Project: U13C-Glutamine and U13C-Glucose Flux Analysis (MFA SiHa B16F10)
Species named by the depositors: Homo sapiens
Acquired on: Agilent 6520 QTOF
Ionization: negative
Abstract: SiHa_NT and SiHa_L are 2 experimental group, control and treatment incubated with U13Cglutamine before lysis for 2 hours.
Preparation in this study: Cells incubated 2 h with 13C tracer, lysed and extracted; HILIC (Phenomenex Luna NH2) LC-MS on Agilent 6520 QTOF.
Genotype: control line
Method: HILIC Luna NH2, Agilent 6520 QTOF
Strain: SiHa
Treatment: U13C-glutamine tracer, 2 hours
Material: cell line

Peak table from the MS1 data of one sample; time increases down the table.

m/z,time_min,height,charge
414.873,31.62,2.1e3,-
143.107,31.62,1.0e3,-
293.889,31.67,1.4e3,-
435.085,31.67,1.0e3,-
465.151,31.72,1.4e3,-
261.056,31.73,1.1e3,-
334.143,31.75,1.0e3,-
325.028,31.77,1.6e3,-
436.969,31.77,1.5e3,-
844.602,31.77,1.1e3,-
473.847,31.78,1.4e3,-
326.031,31.82,1.1e3,-
389.310,31.82,1.0e3,-
266.150,31.83,1.6e3,-
257.922,31.83,1.1e3,-
253.018,31.85,1.8e3,-
192.905,31.85,1.5e3,-
872.650,31.87,1.3e3,-
312.985,31.88,1.1e3,-
334.147,31.88,1.0e3,-
465.157,31.92,1.4e3,-
417.072,31.97,1.8e3,-
325.033,31.97,1.5e3,-
212.078,31.98,1.1e3,-
249.026,32.02,1.9e3,-
289.059,32.03,2.3e3,-
847.639,32.03,1.4e3,-
291.103,32.05,1.1e3,-
284.267,32.07,1.0e3,-
141.016,32.08,1.1e3,-
249.031,32.10,1.9e3,-
138.937,32.10,1.1e3,-
306.075,32.12,1.8e3,-
792.548,32.12,1.0e3,-
325.029,32.15,1.8e3,-
873.663,32.18,1.1e3,-
257.924,32.18,1.1e3,-
790.558,32.18,1.0e3,-
847.639,32.20,1.3e3,-
818.576,32.22,1.1e3,-
272.102,32.22,1.0e3,-
326.028,32.23,1.1e3,-
120.038,32.33,1.8e3,-
465.158,32.33,1.6e3,-
209.068,32.33,1.1e3,-
261.058,32.35,1.1e3,-
171.139,32.35,1.1e3,-
253.021,32.38,1.9e3,-
443.133,32.38,1.5e3,-
293.891,32.40,1.2e3,-
234.920,32.48,1.4e3,-
818.585,32.48,1.3e3,1
325.027,32.50,1.9e3,-
192.903,32.52,1.6e3,-
264.010,32.52,1.2e3,-
409.243,32.52,1.0e3,-
406.159,32.53,2.2e3,-
534.807,32.55,1.4e3,-
214.913,32.55,1.3e3,-
209.934,32.55,1.0e3,-
848.619,32.57,1.4e3,-
465.150,32.57,1.4e3,-
272.103,32.57,1.2e3,-
442.133,32.57,1.1e3,-
289.059,32.58,2.5e3,-
318.887,32.58,1.1e3,-
254.905,32.58,1.1e3,-
288.908,32.60,1.9e3,-
476.840,32.60,1.1e3,1
518.849,32.60,1.1e3,1
285.047,32.62,1.9e3,1
176.981,32.62,1.1e3,-
327.023,32.62,1.0e3,-
443.130,32.63,1.3e3,-
312.904,32.65,1.0e3,-
358.877,32.68,1.1e3,-
214.910,32.68,1.0e3,-
274.881,32.70,1.5e3,-
291.101,32.70,1.3e3,-
120.039,32.73,1.1e3,-
465.159,32.82,1.5e3,-
409.242,32.83,1.0e3,-
294.890,32.87,1.0e3,-
874.635,32.87,1.0e3,-
138.938,32.88,1.0e3,-
335.034,32.90,1.3e3,-
329.091,32.90,1.3e3,-
253.018,32.92,2.4e3,-
261.058,32.92,1.0e3,-
810.681,32.95,1.4e3,-
194.936,32.97,2.8e3,-
270.884,32.97,1.6e3,-
436.968,33.02,1.2e3,1
285.045,33.08,2.0e3,-
465.152,33.08,1.4e3,-
291.101,33.10,1.2e3,-
234.923,33.12,1.7e3,-
274.879,33.12,1.4e3,-
214.911,33.12,1.1e3,-
436.970,33.15,1.1e3,-
352.855,33.18,1.4e3,-
334.144,33.20,1.0e3,-
312.986,33.22,1.0e3,-
176.982,33.25,1.1e3,-
249.029,33.27,2.1e3,-
266.150,33.28,1.3e3,-
476.841,33.28,1.1e3,-
956.967,33.30,1.9e3,-
465.157,33.30,1.5e3,-
212.076,33.30,1.0e3,-
443.132,33.32,1.5e3,-
318.149,33.32,1.2e3,-
177.040,33.33,1.9e3,-
234.925,33.35,1.4e3,-
414.869,33.37,1.1e3,-
442.136,33.40,1.0e3,-
211.075,33.42,1.8e3,-
406.160,33.47,1.7e3,-
291.100,33.47,1.2e3,-
409.241,33.47,1.1e3,-
848.627,33.47,1.0e3,-
194.935,33.48,2.7e3,-
318.889,33.50,1.1e3,-
312.907,33.53,1.0e3,-
982.997,33.57,2.6e3,-
1041.040,33.57,2.3e3,-
120.037,33.57,1.8e3,-
274.882,33.62,1.0e3,-
211.078,33.63,1.6e3,-
234.921,33.70,1.6e3,-
257.924,33.70,1.1e3,-
414.873,33.73,1.0e3,-
442.137,33.82,1.1e3,-
249.027,33.90,2.1e3,-
443.129,33.90,1.6e3,-
334.142,33.92,1.1e3,-
274.051,33.95,1.0e3,-
389.305,33.98,1.1e3,-
392.293,34.00,1.5e3,-
257.923,34.07,1.0e3,-
194.931,34.10,2.2e3,-
398.866,34.10,1.0e3,-
254.903,34.12,1.0e3,-
291.101,34.13,1.1e3,-
194.936,34.15,2.7e3,-
270.881,34.18,1.9e3,-
249.027,34.18,1.8e3,-
266.151,34.20,1.2e3,-
209.934,34.22,9.9e2,-
465.156,34.23,1.5e3,-
465.170,34.25,1.6e3,1
274.880,34.30,1.1e3,-
138.938,34.33,1.1e3,-
334.145,34.38,1.0e3,-
443.130,34.43,1.4e3,-
465.160,34.45,1.5e3,-
174.059,34.50,1.4e3,-
599.233,34.55,1.6e3,-
174.056,34.55,1.3e3,-
345.086,34.63,1.1e3,-
289.058,34.65,2.4e3,-
318.149,34.67,1.0e3,-
249.030,34.70,2.3e3,-
465.159,34.72,1.6e3,-
389.308,34.72,1.5e3,-
356.996,34.75,1.7e3,-
249.027,34.78,2.4e3,-
234.922,34.80,1.4e3,-
249.033,34.83,1.9e3,-
